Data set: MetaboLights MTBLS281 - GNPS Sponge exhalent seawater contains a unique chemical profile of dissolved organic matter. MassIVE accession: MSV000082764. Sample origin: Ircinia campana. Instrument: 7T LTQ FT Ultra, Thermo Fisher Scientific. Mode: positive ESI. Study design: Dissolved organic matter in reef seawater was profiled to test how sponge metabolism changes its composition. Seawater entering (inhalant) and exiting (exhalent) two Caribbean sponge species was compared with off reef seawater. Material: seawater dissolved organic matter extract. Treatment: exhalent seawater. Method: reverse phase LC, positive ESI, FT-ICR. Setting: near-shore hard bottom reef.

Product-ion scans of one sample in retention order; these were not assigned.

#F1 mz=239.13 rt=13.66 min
- intense: 221.0355 196.9907
- moderate: 179.1725 193.0403 137.0254 153.0634 203.1337 211.1281
- faint: 181.0488 163.1361

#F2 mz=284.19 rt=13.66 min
- intense: 239.0889 266.0663 266.9680
- moderate: 241.1790 238.0547
- faint: 256.1600 240.0801

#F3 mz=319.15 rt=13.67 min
- intense: 301.0271
- moderate: 283.0747 273.0699 274.9842 291.0070 255.0335 259.2029 302.1645 261.0807

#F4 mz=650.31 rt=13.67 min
- intense: 521.2480 632.2178 522.2792 415.2079 562.3673 561.2281 503.4673 614.2700 433.3700
- moderate: 504.2962 606.4689 633.0825 631.4307 389.2133 371.1671 543.2724 563.3025 416.0928 570.1723 517.2153 628.5208 589.2875 605.0743 499.1991 434.3119 568.1221 622.4462 544.2792

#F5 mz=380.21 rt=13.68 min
- intense: 276.0828 362.0972 338.0909 363.0750 234.0093
- moderate: 190.1656 335.0397 119.0270 116.0490 294.1405 317.0793 316.0724
- faint: 343.9803

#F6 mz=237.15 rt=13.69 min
- intense: 218.9830 159.0664 177.1108 181.0260 191.0680
- moderate: 201.1423 163.0025 209.0924 149.0108 173.0626 194.9689 161.0247 135.0097 136.9928 175.1083 193.2289
- faint: 178.1140 179.0874 151.0588

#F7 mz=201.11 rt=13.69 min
- intense: 183.0348 128.9500
- moderate: 159.0800 146.9184 173.1478 165.0930

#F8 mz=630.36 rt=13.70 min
- intense: 612.1788 567.3335 566.2723 594.1976 584.0985 613.1959 306.1389
- moderate: 349.3044 585.0745 305.2775 434.1998 586.2045 390.3892 261.1214 389.1540 503.3999 350.3428 433.3357 620.6874 217.1719 550.0867 621.1940 351.2020 391.2571 532.5010 577.2134 378.2317 347.2257

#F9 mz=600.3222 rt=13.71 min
- intense: 583.1085 565.2230
- moderate: 349.0986 389.2233 305.2101 455.0000 582.1401
- faint: 433.1745

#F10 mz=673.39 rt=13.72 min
- intense: 609.2383 610.3398 349.0663 655.1433
- moderate: 261.0721 305.1891 627.1238 521.1658 477.1470 433.2485 367.1113 499.1864 656.1171 217.1122 350.2552 637.1849 664.2741 393.0753 654.6352
- faint: 238.9144 478.0316

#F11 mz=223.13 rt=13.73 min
- intense: 205.0932 177.0229
- moderate: 163.0317 181.1861 194.9635 159.1834 167.1069 187.1433 165.0050 148.1622 148.9784 204.0566
- faint: 179.1603 178.0201 206.0290 181.9863 108.9907

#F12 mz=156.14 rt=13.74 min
- intense: 73.8770
- moderate: 137.9834 113.9636 109.8896 99.9214

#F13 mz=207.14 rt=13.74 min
- intense: 189.0182 123.0223 171.0680 164.9620
- moderate: 160.9809 150.9328 179.0306 149.1196 147.1688
- faint: 163.0185 137.0733 82.8955 135.0580

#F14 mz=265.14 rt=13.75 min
- intense: 247.0341
- moderate: 219.1365 229.1119 237.1342 209.0098 248.0759
- faint: 187.0592 205.2041 221.0774 220.1095 207.1459

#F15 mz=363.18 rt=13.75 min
- intense: 345.0341
- moderate: 317.1514 344.1389 327.2026 299.0393 230.1628 321.0972 303.1155 319.1927 235.2293
- faint: 346.1947 334.9345 318.0115 285.1496

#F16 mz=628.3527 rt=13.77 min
- intense: 565.2993 610.2051 349.1425 389.1550
- moderate: 583.1453 305.2262 611.0157 433.3170 521.1626 455.2193 216.9734 592.9403 477.2691 261.1149 619.5619 584.1204 434.2503

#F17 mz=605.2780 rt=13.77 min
- intense: 587.1368 477.2499 459.2833 389.1389 569.1627
- moderate: 385.0135 478.3015 261.0877 345.1931 588.2342 559.1913 460.1079 561.2305 243.1102 315.1423 389.9968 283.1221 531.0944 543.3275 415.1664 371.2545 411.0730 517.2731 525.0572 434.7344 301.1463 550.6821 595.6017

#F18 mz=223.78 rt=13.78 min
- intense: 205.0061 206.0078 177.0101
- moderate: 162.9673 181.1122 165.0681 195.0023 182.9680 148.9733 177.9528 179.1998 139.0458 186.9109 167.1423
- faint: 130.1663 163.9577 182.0195 121.0388 207.0500 196.0118 148.1038 180.0750

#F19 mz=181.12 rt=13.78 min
- intense: 163.0244 122.9894
- moderate: 145.0550 139.0223 135.0602 164.0572 121.0924 153.1514
- faint: 149.0583

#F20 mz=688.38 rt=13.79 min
- intense: 653.1727 670.2835 671.1160 669.2649 565.3481 261.0711
- moderate: 437.2911 389.2198 651.9993 477.1816 644.2981 543.3762 642.1121 521.2211 305.2988 627.1249 609.1909 653.7465 525.1816 647.4576 562.1987 608.3231
- faint: 483.0989

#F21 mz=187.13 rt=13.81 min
- intense: 169.0028 159.0230
- moderate: 144.9663 142.9836
- faint: 154.8400

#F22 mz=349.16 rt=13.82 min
- intense: 331.0437
- moderate: 313.1057 303.0321 330.2254 332.1764 285.1202 305.1039 261.1033

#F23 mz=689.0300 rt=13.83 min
- intense: 653.1973 671.1223 670.0645
- moderate: 654.4864 627.1411 543.0673 393.0491 672.3443 565.1222 261.1263 644.1173 652.3367 521.3688 653.9053 544.0334 433.1176 609.1210 389.2141 608.1495 552.2299 216.9225 437.2911
- faint: 642.1181 610.2697 477.2776 634.4011 657.5120

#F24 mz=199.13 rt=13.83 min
- intense: 181.0486
- moderate: 171.0104 152.9982 163.0067 127.0486 157.9562 156.8952
- faint: 82.9423 106.9363

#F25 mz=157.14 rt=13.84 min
- intense: 73.9356 138.8952 75.0290
- moderate: 124.9947 128.9726 142.0870 114.9677 110.9938 115.8992 113.9789 97.0145
- faint: 87.0589

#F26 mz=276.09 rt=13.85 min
- intense: 258.0820 257.0113
- moderate: 230.1883 259.0068 248.1846 232.0582 234.1499 233.0870 247.1575 216.1698 205.0441 173.9928 212.1397 202.0808
- faint: 229.2188 206.0631 243.9277

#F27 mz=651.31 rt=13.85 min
- intense: 633.0895 522.2507 523.3242
- moderate: 474.3514 633.8336 615.3498 345.0727 430.3268 504.3896 456.3626 389.1191 591.1456 473.2887 589.5701 505.1556 347.1362 562.4197
- faint: 390.0508 616.1563 606.8577 533.3251 419.2191 528.2264 611.9785 503.1133 606.2095 346.1644 457.3169

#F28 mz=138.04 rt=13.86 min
- intense: 95.9816 96.9611 110.0178 119.9851
- moderate: 121.1297 68.9478 94.9343 92.9774 111.0159

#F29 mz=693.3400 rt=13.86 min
- intense: 565.3063 675.1731 561.3992 547.3914 415.1667 433.2322 605.1906
- moderate: 649.2757 459.2545 676.3279 562.2955 605.7155 657.4039 517.3024 543.4962 674.4233 602.5912 629.2273 665.2154 631.4787 548.0928 578.0429 614.4344 566.3558 539.2285 647.2250 524.2492
- faint: 371.3818

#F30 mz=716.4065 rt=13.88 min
- intense: 698.1916 653.2690 699.1411
- moderate: 477.2902 609.1830 671.0655 305.1808 565.3284 393.1322 261.0464 521.2397 672.0549 349.1750 216.8347 685.2432 282.8183 411.1996 697.5939 618.3131 597.0533 699.9213 681.0344 708.2726
- faint: 636.4495 680.2474

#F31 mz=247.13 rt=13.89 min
- intense: 229.0609 189.1056 201.1093
- moderate: 219.1707 187.0881 191.0736 205.1052 183.0099 211.1053 177.1494 203.1098 230.1023
- faint: 124.1015 174.9461 201.9770

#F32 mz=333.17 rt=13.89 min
- intense: 315.0629
- moderate: 287.1458 297.0013 269.1487 273.1170 305.1143 289.0178

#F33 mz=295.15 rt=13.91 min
- intense: 277.0590
- moderate: 259.1313 249.1067 235.1196 267.3192 276.2019 231.1125 295.1503 250.2966
- faint: 278.1228

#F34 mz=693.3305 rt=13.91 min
- intense: 676.2114 566.3053 677.2096 606.3408 548.3508 565.2516 518.2050 684.6964 562.1946
- moderate: 416.3400 547.6020 390.1992 658.7281 650.3541 517.1945 658.0372 346.1431 632.2372 389.1462 415.2441 654.0785 649.3517 565.7833 434.5042 433.2668 645.0200 519.1973 629.1452

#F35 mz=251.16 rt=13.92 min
- intense: 233.0108
- moderate: 205.1253 215.0804 223.0339 191.0819 177.0103 193.0833 233.9824 209.0212
- faint: 194.8744

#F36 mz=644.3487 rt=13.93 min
- intense: 627.0367 609.2168
- moderate: 626.1564 349.1971 433.2512 393.1264 389.2867 499.2689 521.2143
- faint: 608.0587

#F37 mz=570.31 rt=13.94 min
- intense: 535.0814 552.1625 553.1085 534.1121
- moderate: 524.1563 526.3277 508.0838 517.0238 407.1205 511.2301 489.3011
- faint: 527.3193 494.2550

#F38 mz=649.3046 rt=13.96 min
- intense: 631.2259 521.3162 433.1432 389.1715 632.0001 503.3817 613.2752
- moderate: 287.2276 605.0692 522.2324 630.3073 517.2897 429.0751 603.0132 575.5699 605.8938 595.3437 327.4023 337.3168 504.2952 415.3501 473.3653
- faint: 613.9280 267.1084 617.4510 569.1503 488.4816 371.1114

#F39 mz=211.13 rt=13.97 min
- intense: 193.0023
- moderate: 169.0701 183.0480 165.0182 152.9815 175.1209 151.0826 152.0420 141.0554
- faint: 108.9366 154.9636

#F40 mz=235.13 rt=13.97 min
- intense: 189.0388 217.0893 178.9847
- moderate: 192.9776 175.0202 177.0800 108.9506 191.0088 207.1643 150.9892
- faint: 163.0248 199.0752 133.1347

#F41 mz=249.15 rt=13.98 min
- intense: 231.0534
- moderate: 221.0839 203.0046 189.0423 213.0290 161.0499 207.0603 193.0512 191.0975 205.0509
- faint: 174.9348 232.0290

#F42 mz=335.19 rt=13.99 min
- intense: 317.0801
- moderate: 289.1183 299.0695 307.0687 271.0841 291.1632
- faint: 318.1380

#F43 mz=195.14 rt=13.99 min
- intense: 177.0459 148.9990
- moderate: 134.9483 153.0356 158.9779 136.9654 133.0252 100.8606
- faint: 120.8610 138.0344 151.1384

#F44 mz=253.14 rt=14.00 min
- intense: 235.0516
- moderate: 207.1325 217.0073 193.0153 125.0308 195.0730 225.0639 236.0592
- faint: 197.1617

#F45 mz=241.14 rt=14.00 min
- intense: 223.0768
- moderate: 205.0533 195.0865 213.0970 166.9672 198.9951 181.0510
- faint: 177.1318

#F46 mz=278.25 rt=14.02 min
- intense: 219.1532
- moderate: 260.1294 174.1192

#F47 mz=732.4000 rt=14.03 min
- intense: 697.2059 715.0441 714.1505 688.2952 696.0005 609.2460
- moderate: 671.0751 696.7020 565.2578 393.2164 604.3511 477.3313 433.1140 653.2032 678.3557 411.0659 305.1755 408.2980 261.1664 331.3421 437.0257 543.0361 349.2292 652.3904 586.1915 481.1940 651.4960
- faint: 650.3943

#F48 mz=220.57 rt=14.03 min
- intense: 202.9921 202.0711 204.0468 175.0100 161.0504 178.1458
- moderate: 193.0337 192.1120 176.9157 174.0900 179.0164 163.0025 189.0468 164.8266 205.1556
- faint: 145.0079 176.1160

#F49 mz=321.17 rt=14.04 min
- intense: 303.1599
- moderate: 285.2785 261.0544 275.0434 257.1822 293.2229 304.1423 243.1074 247.2038
- faint: 289.0667 276.0815

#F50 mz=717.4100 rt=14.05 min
- intense: 699.1524 654.1627 478.2979
- moderate: 700.1713 672.0953 350.2886 349.0657 522.3207 521.3029 681.4317
- faint: 357.1052 434.2929 544.3556 653.2952 477.2770 433.1690

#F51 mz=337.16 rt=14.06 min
- intense: 319.0798
- moderate: 301.0987 291.1203 320.0097 277.1116
- faint: 292.9904 292.1082 273.1095
